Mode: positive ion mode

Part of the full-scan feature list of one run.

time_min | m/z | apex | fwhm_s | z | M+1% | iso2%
16.37 | 881.536 | 3.0e1 | 5 | - | - | -
16.37 | 419.297 | 2.0e1 | 6 | - | - | -
16.37 | 554.387 | 1.8e1 | 4 | - | - | -
16.37 | 170.096 | 1.6e1 | 6 | - | - | -
16.38 | 608.557 | 7.3e1 | 9 | - | - | -
16.38 | 144.984 | 7.1e1 | 64 | - | - | -
16.38 | 642.555 | 4.2e1 | 3 | - | - | -
16.38 | 565.490 | 3.9e1 | 6 | - | - | -
16.38 | 229.132 | 3.4e1 | 5 | - | - | -
16.38 | 427.283 | 2.4e1 | 4 | - | - | -
16.38 | 482.440 | 2.1e1 | 5 | - | - | -
16.38 | 519.438 | 1.5e1 | 5 | - | - | -
16.38 | 105.957 | 1.4e1 | 6 | - | - | -
16.39 | 618.548 | 7.3e1 | 14 | - | - | -
16.39 | 624.584 | 5.5e1 | 8 | - | - | -
16.39 | 647.555 | 4.8e1 | 6 | - | - | -
16.39 | 643.541 | 3.6e1 | 8 | - | - | -
16.39 | 509.440 | 3.2e1 | 3 | - | - | -
16.39 | 525.481 | 2.5e1 | 3 | - | - | -
16.39 | 182.186 | 2.3e1 | 7 | - | - | -
16.39 | 638.153 | 1.9e1 | 7 | - | - | -
16.39 | 493.411 | 1.9e1 | 5 | - | - | -
16.40 | 567.522 | 5.4e1 | 22 | - | - | -
16.40 | 645.561 | 4.1e1 | 13 | - | - | -
16.40 | 661.583 | 3.3e1 | 7 | - | - | -
16.40 | 728.641 | 2.5e1 | 5 | - | - | -
16.41 | 566.519 | 8.0e1 | 22 | - | - | -
16.41 | 612.134 | 6.9e1 | 4 | 1 | 40 | -
16.41 | 550.492 | 6.3e1 | 11 | - | - | -
16.41 | 577.495 | 4.1e1 | 9 | - | - | -
16.41 | 226.948 | 3.9e1 | 5 | - | - | -
16.41 | 526.482 | 3.6e1 | 4 | - | - | -
16.41 | 675.595 | 3.4e1 | 4 | - | - | -
16.41 | 684.580 | 3.2e1 | 6 | - | - | -
16.41 | 699.583 | 2.6e1 | 7 | - | - | -
16.41 | 582.548 | 8.3e1 | 7 | - | - | -
16.41 | 622.581 | 7.4e1 | 5 | - | - | -
16.41 | 646.570 | 7.1e1 | 14 | - | - | -
16.41 | 609.562 | 4.2e1 | 7 | - | - | -
16.41 | 663.611 | 3.5e1 | 7 | - | - | -
16.41 | 587.483 | 2.8e1 | 4 | - | - | -
16.41 | 457.282 | 1.8e1 | 4 | - | - | -
16.41 | 182.963 | 1.7e1 | 7 | - | - | -
16.42 | 607.547 | 5.9e1 | 10 | - | - | -
16.42 | 595.547 | 5.3e1 | 18 | - | - | -
16.42 | 591.513 | 5.2e1 | 24 | - | - | -
16.42 | 629.536 | 3.7e1 | 5 | - | - | -
16.42 | 570.434 | 2.5e1 | 3 | - | - | -
16.42 | 695.532 | 1.9e1 | 2 | - | - | -
16.42 | 470.443 | 1.7e1 | 3 | - | - | -
16.43 | 564.498 | 6.4e1 | 4 | - | - | -
16.43 | 672.582 | 4.4e1 | 11 | - | - | -
16.43 | 553.512 | 4.0e1 | 5 | - | - | -
16.43 | 265.955 | 3.9e1 | 7 | - | - | -
16.43 | 549.474 | 3.6e1 | 17 | - | - | -
16.43 | 551.479 | 3.6e1 | 5 | - | - | -
16.43 | 556.537 | 3.0e1 | 8 | - | - | -
16.43 | 508.442 | 3.0e1 | 3 | - | - | -
16.43 | 569.543 | 2.6e1 | 5 | - | - | -
16.43 | 616.103 | 2.3e1 | 5 | - | - | -
16.43 | 545.438 | 1.8e1 | 8 | - | - | -
16.43 | 740.649 | 1.6e1 | 3 | - | - | -
16.44 | 662.591 | 7.1e1 | 7 | - | - | -
16.44 | 644.556 | 5.7e1 | 6 | - | - | -
16.44 | 619.547 | 4.7e1 | 14 | - | - | -
16.44 | 690.608 | 4.6e1 | 6 | - | - | -
16.44 | 574.490 | 4.4e1 | 6 | - | - | -
16.44 | 512.480 | 3.6e1 | 7 | - | - | -
16.44 | 670.567 | 3.5e1 | 6 | - | - | -
16.44 | 657.545 | 3.2e1 | 5 | - | - | -
16.45 | 610.567 | 7.0e1 | 3 | - | - | -
16.45 | 714.630 | 2.7e1 | 5 | - | - | -
16.45 | 744.642 | 2.7e1 | 6 | - | - | -
16.45 | 143.961 | 2.5e1 | 8 | - | - | -
16.45 | 683.550 | 2.5e1 | 3 | - | - | -
16.46 | 650.595 | 6.5e1 | 4 | - | - | -
16.46 | 676.602 | 5.5e1 | 7 | - | - | -
16.46 | 623.577 | 5.0e1 | 8 | - | - | -
16.46 | 688.609 | 4.9e1 | 12 | - | - | -
16.46 | 656.547 | 4.5e1 | 9 | - | - | -
16.46 | 749.471 | 4.3e1 | 3 | - | - | -
16.46 | 694.657 | 3.4e1 | 7 | - | - | -
16.46 | 525.476 | 2.5e1 | 3 | - | - | -
16.46 | 693.647 | 2.4e1 | 3 | - | - | -
16.46 | 638.585 | 6.7e1 | 9 | - | - | -
16.46 | 612.146 | 5.3e1 | 4 | - | - | -
16.46 | 586.488 | 3.9e1 | 9 | - | - | -
16.46 | 601.483 | 3.5e1 | 5 | - | - | -
16.46 | 627.499 | 3.1e1 | 6 | - | - | -
16.46 | 584.570 | 2.6e1 | 3 | - | - | -
16.46 | 638.161 | 2.2e1 | 3 | - | - | -
16.46 | 500.475 | 2.0e1 | 5 | - | - | -
16.47 | 578.516 | 7.2e1 | 8 | - | - | -
16.47 | 538.496 | 5.7e1 | 9 | 1 | 56 | -
16.47 | 617.523 | 4.6e1 | 6 | - | - | -
16.47 | 603.507 | 4.5e1 | 5 | - | - | -
16.47 | 631.547 | 3.9e1 | 3 | - | - | -
16.47 | 611.583 | 2.8e1 | 5 | - | - | -
16.48 | 813.451 | 4.9e1 | 5 | - | - | -
16.48 | 686.602 | 4.4e1 | 8 | - | - | -
16.48 | 229.139 | 2.8e1 | 8 | - | - | -
16.48 | 624.158 | 2.3e1 | 5 | - | - | -
16.49 | 636.582 | 6.9e1 | 6 | - | - | -
16.49 | 678.622 | 5.7e1 | 7 | - | - | -
16.49 | 510.461 | 4.5e1 | 9 | - | - | -
16.49 | 226.947 | 3.6e1 | 5 | - | - | -
16.50 | 590.515 | 7.6e1 | 9 | - | - | -
16.50 | 631.534 | 3.9e1 | 6 | - | - | -
16.50 | 614.523 | 3.7e1 | 11 | - | - | -
16.50 | 512.487 | 3.3e1 | 4 | - | - | -
16.50 | 675.604 | 2.8e1 | 4 | - | - | -
16.50 | 726.611 | 2.0e1 | 5 | - | - | -
16.50 | 571.448 | 1.7e1 | 5 | - | - | -
16.51 | 526.494 | 5.5e1 | 4 | - | - | -
16.51 | 548.475 | 4.5e1 | 13 | - | - | -
16.51 | 514.487 | 1.7e1 | 3 | - | - | -
16.51 | 470.438 | 1.5e1 | 12 | - | - | -
16.51 | 663.396 | 1.4e1 | 4 | - | - | -
16.52 | 622.568 | 8.2e1 | 2 | - | - | -
16.52 | 564.510 | 7.2e1 | 5 | - | - | -
16.52 | 581.535 | 5.0e1 | 7 | - | - | -
16.52 | 524.483 | 4.6e1 | 14 | - | - | -
16.52 | 643.534 | 3.6e1 | 11 | - | - | -
16.52 | 521.458 | 2.3e1 | 5 | - | - | -
16.52 | 419.289 | 2.0e1 | 4 | - | - | -
16.52 | 821.454 | 1.6e1 | 4 | - | - | -
16.52 | 618.544 | 7.0e1 | 11 | - | - | -
16.52 | 662.609 | 5.2e1 | 4 | - | - | -
16.52 | 536.480 | 5.0e1 | 6 | - | - | -
16.52 | 744.664 | 2.7e1 | 5 | - | - | -
16.52 | 559.449 | 2.4e1 | 5 | - | - | -
16.52 | 217.104 | 2.2e1 | 4 | - | - | -
16.52 | 740.660 | 1.8e1 | 4 | - | - | -
16.53 | 562.485 | 5.6e1 | 5 | - | - | -
16.53 | 602.517 | 5.0e1 | 8 | - | - | -
16.53 | 633.559 | 4.6e1 | 12 | - | - | -
16.53 | 670.562 | 4.1e1 | 6 | - | - | -
16.53 | 522.463 | 4.1e1 | 12 | 1 | 50 | -
16.53 | 158.964 | 3.8e1 | 5 | - | - | -
16.53 | 265.950 | 3.8e1 | 5 | - | - | -
16.53 | 575.482 | 3.6e1 | 10 | - | - | -
16.53 | 496.454 | 2.5e1 | 6 | - | - | -
16.53 | 713.597 | 1.7e1 | 4 | - | - | -
16.53 | 401.910 | 1.5e1 | 3 | - | - | -
16.54 | 610.573 | 6.8e1 | 11 | - | - | -
16.54 | 588.499 | 5.1e1 | 15 | - | - | -
16.54 | 720.656 | 4.4e1 | 5 | - | - | -
16.54 | 534.453 | 4.1e1 | 5 | - | - | -
16.54 | 627.513 | 2.6e1 | 4 | - | - | -
16.54 | 772.700 | 1.9e1 | 7 | - | - | -
16.55 | 621.561 | 5.3e1 | 4 | - | - | -
16.55 | 658.568 | 5.1e1 | 9 | - | - | -
16.55 | 549.478 | 3.2e1 | 4 | - | - | -
16.55 | 158.968 | 3.2e1 | 3 | - | - | -
16.55 | 182.189 | 2.5e1 | 15 | - | - | -
16.55 | 709.683 | 1.9e1 | 3 | - | - | -
16.56 | 554.519 | 6.2e1 | 10 | - | - | -
16.56 | 301.129 | 1.7e1 | 8 | - | - | -
16.56 | 143.958 | 1.5e1 | 6 | - | - | -
16.57 | 441.281 | 4.5e1 | 8 | - | - | -
16.57 | 649.595 | 4.3e1 | 4 | - | - | -
16.57 | 563.483 | 4.1e1 | 10 | - | - | -
16.57 | 671.570 | 3.3e1 | 4 | - | - | -
16.57 | 673.571 | 3.2e1 | 5 | - | - | -
16.57 | 586.482 | 3.2e1 | 4 | - | - | -
16.57 | 568.397 | 1.6e1 | 5 | - | - | -
16.57 | 622.582 | 7.8e1 | 3 | - | - | -
16.57 | 560.471 | 4.6e1 | 17 | - | - | -
16.57 | 704.633 | 4.1e1 | 6 | - | - | -
16.57 | 621.390 | 2.6e1 | 7 | - | - | -
16.57 | 102.087 | 2.5e1 | 4 | - | - | -
16.57 | 186.149 | 1.4e1 | 6 | - | - | -
16.58 | 574.479 | 4.7e1 | 6 | - | - | -
16.58 | 614.510 | 4.2e1 | 6 | - | - | -
16.58 | 595.545 | 3.9e1 | 3 | - | - | -
16.58 | 539.492 | 2.8e1 | 5 | - | - | -
16.59 | 591.519 | 4.6e1 | 10 | - | - | -
16.59 | 672.573 | 4.6e1 | 7 | - | - | -
16.59 | 589.484 | 4.2e1 | 5 | - | - | -
16.59 | 229.132 | 3.5e1 | 15 | - | - | -
16.59 | 537.471 | 3.3e1 | 4 | - | - | -
16.59 | 508.449 | 3.2e1 | 7 | - | - | -
16.59 | 496.442 | 2.5e1 | 3 | - | - | -
16.60 | 603.513 | 4.4e1 | 4 | - | - | -
16.60 | 615.508 | 3.6e1 | 16 | - | - | -
16.60 | 667.530 | 2.9e1 | 7 | - | - | -
16.60 | 640.618 | 2.8e1 | 5 | - | - | -
16.61 | 604.531 | 8.1e1 | 16 | 1 | 61 | -
16.61 | 634.571 | 6.9e1 | 6 | - | - | -
16.61 | 562.493 | 5.5e1 | 3 | - | - | -
16.61 | 668.587 | 4.3e1 | 3 | - | - | -
16.61 | 665.617 | 3.7e1 | 4 | - | - | -
16.61 | 522.452 | 3.6e1 | 4 | - | - | -
16.61 | 575.491 | 3.1e1 | 7 | - | - | -
16.61 | 556.528 | 2.9e1 | 3 | - | - | -
16.61 | 724.640 | 2.6e1 | 5 | - | - | -
16.62 | 632.554 | 7.7e1 | 7 | - | - | -
16.62 | 688.605 | 4.7e1 | 5 | - | - | -
16.62 | 577.511 | 4.3e1 | 6 | - | - | -
16.62 | 736.663 | 2.6e1 | 9 | - | - | -
16.62 | 525.479 | 2.4e1 | 9 | - | - | -
16.62 | 559.449 | 2.2e1 | 4 | - | - | -
16.62 | 528.518 | 1.9e1 | 7 | - | - | -
16.62 | 139.992 | 1.4e1 | 5 | - | - | -
16.63 | 664.596 | 5.0e1 | 8 | - | - | -
16.63 | 485.335 | 4.9e1 | 6 | - | - | -
16.63 | 637.584 | 4.8e1 | 15 | - | - | -
16.63 | 714.621 | 2.8e1 | 4 | - | - | -
16.63 | 182.191 | 2.7e1 | 6 | - | - | -
16.63 | 494.430 | 1.8e1 | 5 | - | - | -
16.63 | 171.146 | 1.6e1 | 5 | - | - | -
16.63 | 562.482 | 5.6e1 | 6 | - | - | -
16.63 | 226.944 | 4.6e1 | 5 | - | - | -
16.63 | 700.595 | 4.0e1 | 3 | - | - | -
16.63 | 710.593 | 3.1e1 | 4 | - | - | -
16.64 | 635.575 | 5.1e1 | 24 | - | - | -
16.64 | 642.532 | 3.4e1 | 5 | - | - | -
16.64 | 129.988 | 3.0e1 | 5 | - | - | -
16.64 | 542.532 | 2.7e1 | 4 | - | - | -
16.64 | 712.612 | 2.4e1 | 5 | - | - | -
16.65 | 618.549 | 7.4e1 | 9 | - | - | -
16.65 | 646.574 | 6.9e1 | 5 | - | - | -
16.65 | 624.584 | 6.6e1 | 8 | - | - | -
16.65 | 644.559 | 5.8e1 | 13 | 1 | 67 | -
16.65 | 678.617 | 5.5e1 | 10 | - | - | -
16.65 | 621.551 | 4.5e1 | 7 | - | - | -
16.65 | 623.582 | 4.5e1 | 6 | - | - | -
16.65 | 548.479 | 4.3e1 | 6 | - | - | -
16.65 | 586.489 | 3.7e1 | 5 | - | - | -
16.65 | 273.161 | 3.4e1 | 4 | - | - | -
16.65 | 598.579 | 3.2e1 | 5 | - | - | -
16.65 | 443.311 | 1.9e1 | 5 | - | - | -
16.65 | 102.095 | 1.6e1 | 6 | - | - | -
16.65 | 611.453 | 1.6e1 | 4 | - | - | -
16.65 | 497.466 | 1.5e1 | 4 | - | - | -
16.66 | 279.148 | 7.5e1 | 3 | - | - | -
16.66 | 718.657 | 4.1e1 | 8 | - | - | -
16.66 | 661.573 | 3.6e1 | 5 | - | - | -
16.66 | 510.465 | 3.2e1 | 7 | - | - | -
16.66 | 261.139 | 2.3e1 | 3 | - | - | -
16.67 | 553.507 | 3.0e1 | 6 | - | - | -
16.67 | 102.130 | 3.0e1 | 15 | - | - | -
16.67 | 259.142 | 1.6e1 | 4 | - | - | -
16.68 | 783.512 | 5.6e1 | 3 | - | - | -
16.68 | 565.505 | 3.8e1 | 3 | - | - | -
16.68 | 496.454 | 2.8e1 | 4 | - | - | -
16.68 | 549.479 | 2.7e1 | 7 | - | - | -
16.68 | 103.959 | 1.7e1 | 10 | - | - | -
16.68 | 608.563 | 8.2e1 | 18 | - | - | -
16.68 | 607.538 | 5.7e1 | 11 | - | - | -
16.68 | 371.294 | 4.7e1 | 5 | - | - | -
16.68 | 563.479 | 3.5e1 | 3 | - | - | -
16.68 | 671.559 | 2.7e1 | 4 | - | - | -
16.68 | 509.456 | 1.6e1 | 5 | - | - | -
16.69 | 265.956 | 4.9e1 | 14 | - | - | -
16.69 | 690.629 | 4.8e1 | 7 | - | - | -
16.69 | 158.965 | 3.9e1 | 7 | - | - | -
16.69 | 522.453 | 3.8e1 | 9 | - | - | -
16.69 | 589.489 | 3.7e1 | 3 | - | - | -
16.69 | 561.458 | 2.9e1 | 5 | - | - | -
16.69 | 730.664 | 2.7e1 | 3 | - | - | -
16.69 | 701.587 | 2.4e1 | 5 | - | - | -
16.69 | 521.446 | 2.0e1 | 7 | - | - | -
16.70 | 578.519 | 7.8e1 | 8 | - | - | -
16.70 | 600.508 | 5.2e1 | 4 | - | - | -
16.70 | 593.532 | 4.5e1 | 3 | - | - | -
16.70 | 692.628 | 4.5e1 | 4 | - | - | -
16.70 | 686.594 | 4.0e1 | 6 | - | - | -
16.70 | 571.442 | 2.1e1 | 4 | - | - | -
16.71 | 664.603 | 6.3e1 | 5 | - | - | -
16.71 | 672.588 | 5.4e1 | 7 | - | - | -
16.71 | 642.549 | 4.3e1 | 6 | - | - | -
16.71 | 577.497 | 4.2e1 | 5 | - | - | -
16.71 | 825.641 | 3.3e1 | 5 | - | - | -
16.71 | 673.582 | 3.2e1 | 5 | - | - | -
16.71 | 102.134 | 2.9e1 | 20 | - | - | -
16.71 | 170.098 | 1.6e1 | 6 | - | - | -
16.71 | 760.620 | 1.6e1 | 3 | - | - | -
16.71 | 611.146 | 1.5e1 | 4 | - | - | -
16.71 | 794.644 | 1.5e1 | 5 | - | - | -
16.72 | 650.603 | 6.8e1 | 18 | - | - | -
16.72 | 638.584 | 5.6e1 | 8 | - | - | -
16.72 | 631.545 | 4.8e1 | 12 | - | - | -
16.72 | 548.469 | 4.5e1 | 8 | - | - | -
16.72 | 617.532 | 3.9e1 | 9 | - | - | -
16.72 | 522.463 | 3.5e1 | 17 | - | - | -
16.72 | 539.496 | 3.4e1 | 11 | - | - | -
16.72 | 498.453 | 2.6e1 | 6 | - | - | -
16.72 | 482.441 | 1.8e1 | 6 | - | - | -
16.73 | 694.628 | 5.4e1 | 4 | - | - | -
16.73 | 730.642 | 2.9e1 | 4 | - | - | -
16.73 | 714.613 | 2.8e1 | 5 | - | - | -
16.73 | 514.488 | 2.1e1 | 7 | - | - | -
16.73 | 484.455 | 1.7e1 | 5 | - | - | -
16.74 | 646.568 | 7.9e1 | 5 | - | - | -
16.74 | 616.528 | 5.5e1 | 6 | - | - | -
16.74 | 609.552 | 4.9e1 | 8 | - | - | -
16.74 | 551.493 | 3.9e1 | 5 | - | - | -
16.74 | 685.592 | 2.0e1 | 4 | - | - | -
16.74 | 709.591 | 1.8e1 | 3 | - | - | -
16.74 | 634.575 | 8.7e1 | 6 | - | - | -
16.74 | 582.544 | 7.2e1 | 18 | - | - | -
16.74 | 662.591 | 6.0e1 | 4 | - | - | -
16.74 | 562.493 | 5.0e1 | 4 | - | - | -
16.74 | 640.590 | 4.2e1 | 4 | - | - | -
16.74 | 661.588 | 3.9e1 | 7 | - | - | -
16.74 | 496.458 | 2.5e1 | 3 | - | - | -
16.74 | 355.235 | 1.5e1 | 5 | - | - | -
16.74 | 713.619 | 1.4e1 | 6 | - | - | -
16.75 | 636.581 | 7.4e1 | 8 | - | - | -
16.75 | 576.500 | 6.6e1 | 22 | - | - | -
16.75 | 603.515 | 4.2e1 | 7 | - | - | -
16.75 | 579.514 | 4.2e1 | 8 | - | - | -
16.75 | 158.962 | 3.8e1 | 6 | - | - | -
16.75 | 629.528 | 3.2e1 | 4 | - | - | -
16.75 | 102.091 | 2.3e1 | 6 | - | - | -
16.75 | 530.434 | 1.4e1 | 5 | - | - | -
16.76 | 688.614 | 5.5e1 | 10 | - | - | -
16.76 | 533.432 | 2.6e1 | 5 | - | - | -
16.76 | 556.532 | 2.5e1 | 7 | - | - | -
16.76 | 640.495 | 2.1e1 | 4 | - | - | -
16.76 | 111.024 | 1.6e1 | 4 | - | - | -
16.77 | 620.550 | 8.2e1 | 3 | - | - | -
16.77 | 536.476 | 5.5e1 | 20 | - | - | -
16.77 | 554.517 | 5.2e1 | 9 | - | - | -
16.77 | 569.538 | 3.9e1 | 5 | - | - | -
16.77 | 182.193 | 2.7e1 | 5 | - | - | -
16.78 | 648.586 | 8.0e1 | 23 | - | - | -
16.78 | 564.502 | 7.4e1 | 12 | - | - | -
16.78 | 672.581 | 5.1e1 | 4 | - | - | -
16.78 | 565.506 | 4.5e1 | 6 | - | - | -
16.78 | 597.567 | 3.3e1 | 4 | - | - | -
16.78 | 720.631 | 3.1e1 | 6 | - | - | -
16.78 | 599.483 | 3.0e1 | 7 | - | - | -
16.78 | 523.464 | 2.0e1 | 6 | - | - | -
16.79 | 674.596 | 5.9e1 | 16 | 1 | 55 | -
16.79 | 538.487 | 5.7e1 | 19 | - | - | -
16.79 | 635.573 | 5.2e1 | 9 | - | - | -
16.79 | 623.583 | 5.0e1 | 6 | - | - | -
16.79 | 643.536 | 4.1e1 | 6 | - | - | -
16.79 | 182.186 | 2.9e1 | 4 | - | - | -
16.79 | 534.463 | 3.8e1 | 4 | - | - | -
16.79 | 541.081 | 3.6e1 | 8 | - | - | -
16.79 | 546.458 | 3.6e1 | 14 | - | - | -
16.79 | 215.125 | 2.6e1 | 4 | - | - | -
16.79 | 693.671 | 2.3e1 | 5 | - | - | -
16.80 | 580.538 | 7.7e1 | 4 | - | - | -
16.80 | 578.520 | 7.1e1 | 4 | - | - | -
16.80 | 658.578 | 6.2e1 | 5 | - | - | -
16.80 | 616.521 | 5.0e1 | 2 | - | - | -
16.80 | 631.537 | 4.4e1 | 6 | - | - | -
16.80 | 825.620 | 3.2e1 | 6 | - | - | -
16.80 | 557.534 | 1.9e1 | 5 | - | - | -
16.80 | 504.417 | 1.7e1 | 6 | - | - | -
16.81 | 592.524 | 7.6e1 | 5 | - | - | -
16.81 | 634.578 | 6.6e1 | 3 | - | - | -
16.81 | 560.463 | 3.5e1 | 5 | - | - | -
16.81 | 716.637 | 2.7e1 | 5 | - | - | -
16.81 | 506.430 | 1.9e1 | 9 | - | - | -
16.82 | 273.159 | 4.0e1 | 6 | - | - | -
16.82 | 661.575 | 3.6e1 | 2 | - | - | -
16.82 | 821.461 | 2.1e1 | 3 | - | - | -
16.82 | 480.406 | 1.8e1 | 5 | - | - | -
16.82 | 365.874 | 1.5e1 | 9 | - | - | -
16.83 | 632.554 | 7.2e1 | 10 | - | - | -
16.83 | 662.603 | 6.6e1 | 8 | - | - | -
16.83 | 552.503 | 6.6e1 | 3 | - | - | -
16.83 | 574.484 | 5.7e1 | 6 | - | - | -
16.83 | 103.961 | 2.0e1 | 5 | - | - | -
16.83 | 541.516 | 2.0e1 | 9 | - | - | -
16.84 | 590.511 | 7.3e1 | 14 | - | - | -
16.84 | 602.516 | 5.8e1 | 8 | - | - | -
16.84 | 799.608 | 3.1e1 | 4 | - | - | -
16.85 | 538.487 | 5.5e1 | 10 | - | - | -
16.85 | 628.520 | 4.9e1 | 11 | - | - | -
16.85 | 704.625 | 4.5e1 | 6 | - | - | -
16.85 | 619.547 | 4.5e1 | 11 | - | - | -
16.85 | 585.465 | 3.0e1 | 4 | - | - | -
16.85 | 621.392 | 2.9e1 | 6 | - | - | -
16.85 | 750.700 | 1.9e1 | 4 | - | - | -
16.85 | 598.431 | 1.6e1 | 6 | - | - | -
16.85 | 259.151 | 1.4e1 | 4 | - | - | -
16.85 | 604.537 | 7.9e1 | 3 | - | - | -
16.85 | 652.604 | 5.9e1 | 8 | - | - | -
16.85 | 616.543 | 5.3e1 | 2 | - | - | -
16.85 | 595.531 | 4.8e1 | 6 | - | - | -
16.85 | 600.503 | 4.5e1 | 8 | - | - | -
16.85 | 534.458 | 4.0e1 | 4 | - | - | -
16.85 | 730.643 | 3.9e1 | 4 | - | - | -
16.85 | 129.988 | 3.8e1 | 15 | - | - | -
16.85 | 687.598 | 3.2e1 | 3 | - | - | -
16.85 | 601.500 | 3.1e1 | 9 | - | - | -
16.85 | 740.642 | 2.0e1 | 4 | - | - | -
16.86 | 648.578 | 7.9e1 | 8 | - | - | -
16.86 | 644.555 | 6.7e1 | 6 | - | - | -
16.86 | 607.540 | 6.5e1 | 6 | - | - | -
16.86 | 633.558 | 6.0e1 | 7 | - | - | -
16.86 | 554.519 | 5.9e1 | 6 | - | - | -
16.86 | 678.625 | 5.1e1 | 4 | - | - | -
16.86 | 581.532 | 5.1e1 | 20 | - | - | -
